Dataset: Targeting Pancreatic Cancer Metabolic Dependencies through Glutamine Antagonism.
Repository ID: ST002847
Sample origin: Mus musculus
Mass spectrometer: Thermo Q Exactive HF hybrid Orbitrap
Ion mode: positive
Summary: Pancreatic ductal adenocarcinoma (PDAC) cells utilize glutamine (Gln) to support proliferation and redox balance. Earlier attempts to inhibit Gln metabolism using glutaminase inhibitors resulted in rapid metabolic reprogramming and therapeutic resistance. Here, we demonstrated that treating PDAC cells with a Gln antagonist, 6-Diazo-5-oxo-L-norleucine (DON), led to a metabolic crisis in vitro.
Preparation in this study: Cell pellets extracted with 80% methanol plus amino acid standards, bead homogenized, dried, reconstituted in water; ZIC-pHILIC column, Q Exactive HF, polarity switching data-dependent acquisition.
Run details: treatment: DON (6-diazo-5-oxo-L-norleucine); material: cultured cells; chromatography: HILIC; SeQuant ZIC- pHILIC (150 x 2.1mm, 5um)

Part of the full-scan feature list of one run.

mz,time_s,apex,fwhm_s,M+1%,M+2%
275.1566,431,1.1e5,11,-,-
88.0761,431,1.0e5,14,-,-
136.9884,431,6.0e4,8,-,-
212.1260,431,4.4e4,13,-,-
148.0603,431,3.7e4,17,-,-
246.1444,431,3.6e4,27,-,-
128.9536,431,3.2e4,14,-,-
137.0756,432,1.5e5,4,-,-
228.0977,432,8.3e4,19,-,-
121.8867,433,1.5e5,14,-,-
236.0728,433,8.6e4,12,-,-
212.1515,435,2.1e5,7,-,-
121.9074,435,1.1e5,7,-,-
174.0760,436,9.4e4,19,-,-
211.9831,436,6.3e4,13,-,-
121.9087,437,1.2e5,9,-,-
176.0657,437,4.4e4,19,-,-
212.1498,439,2.4e5,6,9,-
183.0876,439,9.3e4,18,-,-
132.0740,439,9.2e4,5,-,-
252.0484,439,5.4e4,14,-,-
227.1135,439,4.3e4,19,-,-
725.3775,439,4.2e4,10,147,-
380.1726,439,4.0e4,23,-,-
146.0598,439,3.2e4,13,-,-
81.0453,440,1.1e5,39,-,-
192.0653,441,1.7e5,16,-,-
77.9968,441,1.0e5,6,-,-
83.0608,441,6.7e4,59,-,-
193.0947,441,4.4e4,15,-,-
173.1283,441,4.3e4,28,-,-
144.1017,441,3.6e4,28,-,-
132.0746,442,1.3e5,15,-,-
94.0655,442,1.0e5,16,-,-
139.0896,442,6.9e4,4,-,-
86.0824,442,5.9e4,14,-,-
514.3108,442,4.0e4,22,-,-
214.1259,442,3.6e4,36,-,-
461.1373,442,3.3e4,26,-,-
690.5406,442,3.2e4,44,-,-
